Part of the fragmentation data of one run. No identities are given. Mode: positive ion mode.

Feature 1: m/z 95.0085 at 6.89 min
mz,intensity
56.9908,3
62.9832,6
64.9967,4
76.9604,4
76.9970,7
92.9917,10
95.0083,100

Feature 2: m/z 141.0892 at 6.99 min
mz,intensity
55.0177,3
56.9658,40
58.9536,35
64.9350,11
70.9788,25
76.9276,100
76.9961,26
79.0131,51
82.9602,32
89.9335,23
108.9772,14
109.0255,19
134.9412,17

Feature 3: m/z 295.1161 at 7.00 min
mz,intensity
84.9608,3
124.9904,2
127.0758,3
153.9590,1
162.0394,15
170.9560,2
180.0379,5
181.9355,5
189.0902,2
200.9294,2
207.0990,17
212.9485,7
224.8996,1
226.9572,2
227.0928,1
230.9561,2
235.1002,5
237.0724,3
242.9063,1
244.8892,2
244.9289,5
258.8901,2
258.9489,4
262.9984,2
276.9427,2
277.0179,2
277.1066,3
295.1157,100

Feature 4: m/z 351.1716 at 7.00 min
mz,intensity
112.0458,4
243.1143,4
245.1130,6
251.8386,3
273.1304,5
286.9198,3
287.1452,14
293.0950,7
300.8875,4
318.9922,3
333.1525,100

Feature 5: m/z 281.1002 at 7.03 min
mz,intensity
96.9934,8
114.9667,25
150.0864,6
169.9593,7
173.8600,8
194.8731,5
198.9291,32
202.9315,15
206.9388,3
209.8736,8
212.9220,18
212.9474,66
214.9510,4
216.8645,27
216.9091,6
216.9375,34
219.0231,7
221.0395,6
221.0768,11
221.8847,33
226.8771,21
226.9637,41
228.8929,25
230.9576,51
242.9144,22
244.9350,6
263.0855,7
281.1024,100

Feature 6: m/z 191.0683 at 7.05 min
mz,intensity
56.9642,9
70.9794,51
83.0459,72
84.9602,64
87.0250,21
98.9868,86
99.0075,7
103.0144,16
106.9546,22
120.9530,74
128.9449,100
128.9768,6
131.0213,12
133.0262,28
140.9617,21
145.0245,6
145.0509,40
158.9038,76
158.9550,13
170.9371,24
172.9372,32
183.9721,6
191.0689,78

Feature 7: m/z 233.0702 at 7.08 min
mz,intensity
70.9806,63
74.9290,6
84.9596,8
96.9953,7
118.9204,6
125.0262,3
129.0210,56
152.9574,8
157.0533,6
182.9031,4
182.9915,10
185.8874,3
187.0646,100
196.8555,12
201.0054,4
233.0687,10

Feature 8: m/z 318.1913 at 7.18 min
mz,intensity
60.0781,15
70.0632,100
71.0482,85
94.0670,13
102.0559,20
115.0777,28
140.9181,43
156.0402,12
183.0962,61
219.1021,47
220.9151,28
224.9123,18
228.9283,21
236.9662,57
240.9223,27
243.1239,53
250.9146,59
260.9416,61
263.9317,12
267.9187,33
268.9173,37
272.2412,10
274.0002,12
281.3320,21
281.9019,24
282.8906,38
291.8546,86
300.0540,33

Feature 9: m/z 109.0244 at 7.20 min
mz,intensity
59.0032,4
76.9273,42
79.0140,66
81.0657,11
84.9583,15
84.9785,2
90.9786,3
102.0081,12
102.9402,5
109.0247,100

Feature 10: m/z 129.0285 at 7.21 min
mz,intensity
55.0536,1
56.9423,2
56.9660,3
74.9282,2
83.0060,2
84.9602,15
86.9925,5
96.9969,2
100.9304,8
101.0058,8
109.0242,3
111.1150,7
113.9509,8
122.9289,5
129.0298,100

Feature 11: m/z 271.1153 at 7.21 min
mz,intensity
55.0735,26
80.0208,88
83.0090,29
84.9614,41
85.0270,66
121.1010,13
122.8672,16
123.0419,42
124.9624,46
125.0210,44
135.9199,20
139.0034,13
188.8273,39
192.9332,70
195.1248,10
196.9304,45
197.0028,21
203.0234,72
206.8890,39
216.8889,19
219.9034,95
220.9234,100
224.8801,18
224.9099,58
225.0403,15
232.9648,17
238.9759,16
252.9038,82

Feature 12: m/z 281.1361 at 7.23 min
mz,intensity
84.9598,10
90.9778,10
124.9937,13
147.0267,29
160.9758,17
166.9377,11
181.0867,10
182.9409,23
193.1207,12
195.9083,19
196.8952,13
198.9311,27
204.0309,11
212.9472,100
216.8891,11
216.9377,18
217.0157,11
217.9438,22
220.9326,9
223.0570,23
223.0914,52
230.8593,10
230.9245,13
230.9550,72
234.8316,22
234.9515,13
237.1246,11
281.1371,41

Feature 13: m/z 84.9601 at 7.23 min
mz,intensity
56.9403,15
56.9628,13
84.9602,100

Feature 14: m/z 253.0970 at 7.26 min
mz,intensity
76.9316,21
84.9607,100
84.9945,3
90.9751,34
170.8677,37
174.9509,30
178.8701,53
186.9310,8
188.9084,39
188.9699,51
190.9146,5
193.0853,29
195.0964,11
198.9391,19
202.9556,57
203.9601,11
206.9038,18
206.9359,38
209.9100,59
209.9389,8
214.9433,16
216.9378,29
220.8579,24
221.0696,19
234.9481,42
235.0937,37

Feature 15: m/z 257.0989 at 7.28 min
mz,intensity
92.9496,10
136.9595,19
165.0258,5
165.0467,1
177.0769,2
189.0920,17
189.1182,4
196.9180,6
196.9378,2
206.9538,2
207.0332,7
210.9322,2
220.9971,16
221.0228,4
235.9753,2
238.8669,8
238.9170,8
257.0995,100

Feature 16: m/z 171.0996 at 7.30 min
mz,intensity
55.0564,13
56.9653,6
58.0622,13
60.9865,9
74.9310,27
104.9592,6
108.9567,17
116.9327,8
120.9137,5
120.9515,28
122.9695,100
125.0948,11
126.9431,9
138.9646,33
171.0989,39

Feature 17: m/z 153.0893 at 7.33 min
mz,intensity
62.9788,7
65.0379,5
74.9293,12
75.0060,8
80.9990,7
82.9599,5
88.9524,100
91.0012,19
93.0684,8
102.9503,8
104.9589,9
105.0103,21
105.0215,12
116.9302,12
120.9512,17
121.0047,17
121.0590,5
122.9685,89
123.9669,4
135.0898,6
136.9326,11
137.0805,6
138.9610,10

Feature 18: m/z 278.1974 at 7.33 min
mz,intensity
59.0509,3
84.9602,3
88.0753,2
121.1005,3
155.8975,7
179.9879,3
183.8892,5
186.9140,4
198.1456,3
200.9384,6
210.8930,8
211.9633,2
212.8678,5
213.9459,1
214.9479,1
218.1138,1
224.9550,1
226.9044,1
229.8941,5
230.1771,25
231.1762,4
231.9547,3
240.9240,1
246.9597,3
247.1031,3
259.9489,2
268.1651,2
278.1968,100

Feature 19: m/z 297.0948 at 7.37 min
mz,intensity
84.9558,14
89.0586,17
147.0073,13
158.8888,13
165.0498,13
191.0688,17
204.8893,14
209.0802,14
214.9379,39
219.0639,21
221.0373,21
223.0954,29
239.8830,20
246.8525,18
246.9268,29
251.0914,100
260.8688,16
260.9043,14
260.9701,15
261.0695,16
261.0905,16
262.1377,19
264.9386,14
278.8471,18
278.9697,16
279.0857,62
279.1185,22
297.0948,99

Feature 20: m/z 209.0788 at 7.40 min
mz,intensity
84.9591,71
102.9452,36
104.9594,23
113.9672,22
133.0192,16
134.9431,19
135.0284,39
140.9832,34
141.9225,20
144.9374,8
148.9562,16
156.9551,25
156.9921,2
162.9477,22
164.9415,23
165.1239,2
172.9557,53
174.1758,8
176.0423,10
176.9613,76
176.9895,38
177.0311,36
188.0491,13
190.9375,35
190.9644,5
191.0586,10
191.2004,5
209.0757,100

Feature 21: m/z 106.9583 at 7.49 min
mz,intensity
59.0067,46
74.9305,80
75.0028,100
77.0179,17
84.9948,3
89.0185,30
91.0532,7

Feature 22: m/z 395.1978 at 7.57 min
mz,intensity
70.0629,9
83.0132,5
84.9579,11
95.0418,4
111.0378,6
112.0481,3
132.0769,11
185.0758,3
186.0847,3
196.9608,4
227.1247,8
230.1151,3
247.1312,5
265.1368,7
284.8120,5
303.1402,4
307.1447,5
316.9090,4
316.9334,4
317.0888,4
326.8934,5
330.7601,3
347.1672,5
349.0915,4
349.8515,8
359.1403,5
377.1198,4
377.1786,100

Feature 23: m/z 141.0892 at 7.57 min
mz,intensity
64.9355,6
66.9813,17
67.9363,11
70.9793,30
74.9300,14
76.9285,37
77.0058,7
78.9637,8
79.0137,100
80.9209,10
85.9293,42
86.9535,25
90.9050,54
96.9269,48
103.0708,5
109.0232,27
122.9137,20
122.9563,18
122.9914,13

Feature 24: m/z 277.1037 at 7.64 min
mz,intensity
56.9627,7
84.9586,24
112.9909,15
115.0060,50
129.0210,29
134.9392,11
135.9526,10
153.0247,13
171.0296,8
173.0495,18
185.0500,32
193.8597,9
199.8892,15
206.8994,7
208.9635,8
215.1033,14
221.8803,7
226.9050,41
226.9631,7
229.0772,42
231.0921,92
233.0088,17
240.9039,17
240.9998,7
241.9704,10
244.9326,9
259.0729,29
277.1043,100

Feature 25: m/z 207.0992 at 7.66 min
mz,intensity
56.9628,11
81.9509,4
84.9597,100
95.0116,6
100.9923,30
101.0718,5
102.0946,10
110.9866,14
111.0430,25
114.9901,50
124.9554,41
139.0570,15
150.1750,5
156.9710,26
159.0012,16
174.9306,21
174.9702,6
178.9315,23
179.0663,13
181.9508,65
182.0144,4
188.9020,26
193.9468,12
207.0992,23

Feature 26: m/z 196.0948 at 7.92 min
mz,intensity
56.9648,28
84.9593,28
101.9393,31
103.0130,14
104.0467,100
115.9676,46
116.0304,47
138.9214,60
145.9603,40
147.9061,12
154.9199,23
154.9523,5
164.0272,16
178.1609,4
193.0496,33
196.0962,30

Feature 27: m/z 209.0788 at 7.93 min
mz,intensity
93.0283,4
134.9808,3
136.0637,9
136.0894,1
146.9781,8
159.0366,6
162.9922,5
165.0838,1
168.8313,3
170.9349,2
176.8931,9
176.9586,13
177.0027,4
177.0356,2
177.0911,2
177.9034,2
179.0582,9
179.9321,5
182.0083,1
190.9435,2
191.0705,3
206.9250,4
209.0783,100

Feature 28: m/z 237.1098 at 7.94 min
mz,intensity
56.9630,9
69.0708,10
84.9585,34
96.9951,11
121.0676,12
127.0023,14
130.8890,15
130.9476,11
130.9984,12
148.9562,16
149.0236,11
160.8998,13
160.9718,15
160.9925,18
162.9311,10
172.9331,29
173.0104,8
175.0568,19
175.8593,14
186.9983,18
188.9655,10
189.0455,8
192.9422,38
192.9955,14
204.9817,100
208.8738,19
218.9385,39
237.1136,35

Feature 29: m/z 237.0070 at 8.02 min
mz,intensity
84.9588,100
96.9396,8
98.9870,16
114.9474,11
130.8875,10
135.0175,30
147.0659,13
160.8998,37
160.9625,20
160.9856,24
170.9307,21
172.9346,42
186.9541,6
186.9844,32
187.9384,8
190.8427,5
190.9413,43
191.0525,11
191.1054,18
192.9392,22
201.0676,21
204.8849,8
204.9824,73
206.9203,9
208.9333,8
209.0724,11
218.9384,43
218.9982,19

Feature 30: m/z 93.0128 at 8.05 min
mz,intensity
60.9491,3
74.9311,1
75.0001,2
75.0123,1
84.9600,15
90.9956,4
93.0125,100

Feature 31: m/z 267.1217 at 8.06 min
mz,intensity
170.9182,3
179.1057,5
206.9488,1
212.9211,5
216.9406,8
219.0128,4
230.9746,4
233.0815,2
234.8250,1
234.8666,4
234.9091,8
234.9534,6
235.9137,8
236.0887,2
240.1654,1
244.1208,3
248.9714,1
249.1077,7
249.1468,1
251.2507,1
261.0769,1
267.1202,100

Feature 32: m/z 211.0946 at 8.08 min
mz,intensity
55.0186,46
68.9807,19
80.9475,27
84.9605,41
85.9657,37
119.0840,55
131.0889,29
132.9701,100
146.9368,42
151.1689,5
158.9971,36
160.0854,77
160.1429,4
162.9785,23
166.9386,90
167.9055,91
171.9137,32
174.9522,23
174.9928,49
175.0345,3
175.1257,28
178.9089,20
178.9587,94
178.9846,20
192.9419,12
193.0428,9
211.0953,39

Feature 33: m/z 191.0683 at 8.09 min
mz,intensity
74.9312,29
80.9488,11
84.9589,100
95.0859,5
98.9852,10
112.9891,42
124.9599,18
128.9447,57
128.9874,21
144.9737,3
146.9624,16
154.9741,28
158.9928,15
172.9307,5
172.9763,3
177.0587,9

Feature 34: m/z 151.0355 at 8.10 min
mz,intensity
55.0538,4
56.9355,4
73.0039,7
82.9440,10
84.9603,22
86.9578,48
88.9604,17
88.9748,6
88.9982,62
93.0121,14
100.9518,4
103.0139,100
104.9410,11
104.9918,3
107.0844,6
118.9728,14
119.0137,14
120.9807,7
123.1156,8
132.9429,4
133.0238,54

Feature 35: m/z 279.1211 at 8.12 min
mz,intensity
56.9629,4
84.9593,8
125.0130,4
166.9607,5
174.0331,10
189.0381,14
190.9447,10
191.1019,9
196.0601,13
196.8916,4
198.8604,7
200.9043,7
205.9209,11
207.0934,5
208.9417,4
214.9179,9
214.9422,10
217.0638,11
226.8751,8
226.9102,4
228.9195,12
229.9838,11
233.1176,5
234.9550,10
242.9404,5
261.1119,5
264.0474,4
279.1204,100

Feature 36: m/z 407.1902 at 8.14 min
mz,intensity
109.0639,5
155.1042,4
188.0427,7
218.9391,7
246.9930,10
249.9148,3
261.1056,7
267.0858,7
303.0849,4
304.3594,5
305.1429,11
305.8672,5
309.8640,6
318.9915,11
321.8785,7
324.8351,10
336.9934,11
339.1104,3
343.8553,7
343.9146,6
350.8900,3
351.8868,7
351.9099,4
357.9164,4
362.3183,7
375.1623,67
379.9602,3
407.1897,100

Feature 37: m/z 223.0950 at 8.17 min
mz,intensity
57.0335,13
61.0378,37
83.0144,14
84.9596,25
86.9635,12
104.9904,8
107.0881,22
123.0784,26
144.9388,30
144.9596,16
148.9055,18
162.9886,16
172.9319,30
177.0752,8
180.9214,4
182.9106,24
186.9072,8
186.9702,26
187.9065,22
190.9772,15
191.9642,42
192.8893,20
204.9193,18
204.9322,13
204.9998,12
208.1036,16
221.0023,7
223.0955,100

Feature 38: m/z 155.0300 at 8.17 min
mz,intensity
84.9592,7
90.9791,5
95.0082,5
99.0065,4
122.9292,14
123.0035,100
127.0338,4
137.0085,3
155.0292,46

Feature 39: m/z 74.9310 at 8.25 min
mz,intensity
74.7088,5
74.9306,100
75.0016,25
75.0227,3
75.0434,11

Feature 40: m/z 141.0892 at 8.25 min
mz,intensity
55.0550,37
63.9420,10
76.9270,100
76.9972,18
79.0133,18
95.0849,15
96.9263,4
96.9958,4
98.9849,18
108.9257,8
109.0038,7
109.0247,14
122.9372,6
123.0772,8

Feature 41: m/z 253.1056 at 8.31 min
mz,intensity
83.0483,14
84.9604,90
147.1141,17
160.1083,24
161.9244,6
163.0089,14
172.9751,22
174.9574,30
174.9977,8
176.8969,29
188.9134,28
188.9353,9
189.0361,10
190.9425,38
198.8871,25
202.9136,12
202.9476,19
202.9803,45
206.9019,20
206.9948,14
207.1017,21
208.1305,26
214.9395,35
216.9373,43
220.9272,11
221.1153,18
234.9466,100
253.1065,50

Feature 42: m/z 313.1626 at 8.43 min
mz,intensity
80.0236,61
84.0431,27
113.0599,35
138.0632,36
139.1105,28
153.0900,28
181.0817,100
183.0584,57
199.8918,16
203.0036,24
204.8896,16
205.9855,26
224.9254,43
231.8905,34
234.0712,46
240.8456,43
248.9320,50
253.1044,46
258.9475,29
262.8445,29
265.9231,20
266.9259,29
271.1798,30
276.8849,16
279.0939,19
280.8718,18
294.8632,16
313.1625,76

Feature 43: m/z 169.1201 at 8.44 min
mz,intensity
56.9629,3
74.9322,8
76.9266,7
78.9825,12
81.0698,9
90.9492,33
98.9890,29
103.0132,10
109.0611,4
118.9190,27
119.0081,13
121.0060,33
136.9318,100
142.1227,11
150.9564,3

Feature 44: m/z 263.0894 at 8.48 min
mz,intensity
84.9602,100
96.9952,21
98.9895,21
102.9668,4
153.0247,7
155.0030,8
167.0716,9
169.0319,21
186.8976,40
194.8533,26
198.9081,21
198.9395,42
203.0622,11
212.9812,22
213.0787,44
213.1184,29
226.9065,35
230.9848,7
244.9922,10
246.3036,9

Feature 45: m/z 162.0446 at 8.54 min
mz,intensity
56.9627,7
64.9963,7
67.9349,6
71.9502,6
80.0021,24
84.9585,56
86.0131,5
86.9728,32
88.0404,35
90.0232,25
93.0693,36
98.9748,100
99.0006,5
99.0460,14
99.9438,37
99.9581,22
102.9417,11
110.9755,33
112.9893,21
119.0452,18
121.0649,17
128.9493,11
130.0157,16
143.9718,20
144.0304,23

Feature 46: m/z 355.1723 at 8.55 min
mz,intensity
58.9603,24
99.0422,12
109.0252,13
121.0622,17
125.0189,12
130.0879,16
137.0615,20
147.0985,25
148.9991,15
189.0573,19
199.0127,16
209.0812,25
223.0928,35
234.9512,29
246.0554,12
249.1150,12
251.1184,14
253.1301,21
263.0424,20
267.1186,29
267.1587,21
277.1453,18
281.1281,13
287.3459,17
290.9500,16
311.1855,17
337.1586,18
355.1720,100

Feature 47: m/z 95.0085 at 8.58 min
mz,intensity
64.9964,4
66.9836,9
75.0021,16
75.0334,1
76.9939,5
79.0059,12
84.9593,2
85.9919,13
92.9928,25
93.0451,1
95.0082,100

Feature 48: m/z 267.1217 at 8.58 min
mz,intensity
81.0321,12
84.9586,33
124.9927,23
125.0180,31
132.9015,11
139.0353,15
188.9432,19
190.9199,20
190.9493,18
191.0698,28
193.0845,46
194.9073,36
197.0115,13
198.9702,26
200.9162,38
203.1075,14
213.9417,21
215.8920,11
216.9403,81
216.9744,32
217.9454,39
220.9509,13
230.9428,24
230.9745,16
231.0634,11
231.9846,14
236.9066,12
267.1187,100

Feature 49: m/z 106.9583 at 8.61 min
mz,intensity
59.0062,23
70.9870,14
74.9307,100
75.0017,24
77.0182,99
88.9548,17
89.0198,67
90.9988,30
106.9576,78

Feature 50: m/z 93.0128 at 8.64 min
mz,intensity
60.9518,13
60.9876,5
62.9887,2
68.9808,4
74.9315,1
75.0017,19
75.0334,1
84.9592,7
93.0137,100

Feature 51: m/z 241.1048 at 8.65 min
mz,intensity
55.0515,25
111.0397,15
127.0036,34
127.0306,3
141.0636,3
144.9928,19
153.0221,64
162.9370,38
162.9835,24
164.9569,44
167.1062,19
168.0078,7
168.0348,2
174.1487,5
179.0341,22
180.9472,10
181.0443,61
181.0983,2
190.9388,35
192.9131,22
196.8938,40
196.9199,5
208.9799,29
222.9077,7
222.9900,5
223.0647,26
241.1033,100

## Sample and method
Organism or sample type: Mus musculus
Mass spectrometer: 6545 Q-TOF LC/MS
Preparation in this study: BALF extracted with chloroform-methanol-water (1:3:1); LC-MS/MS on Agilent 6545 Q-TOF, Poroshell 120 SB-C18 column (2.1 x 100 mm, 2.7 um), positive electrospray.
Latitude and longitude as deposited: 40.00 N, 83.02 W
Extract: chloroform-methanol-water (1:3:1)
Treatment: IL-10 engineered extracellular vesicles
Material: bronchoalveolar lavage fluid
Health: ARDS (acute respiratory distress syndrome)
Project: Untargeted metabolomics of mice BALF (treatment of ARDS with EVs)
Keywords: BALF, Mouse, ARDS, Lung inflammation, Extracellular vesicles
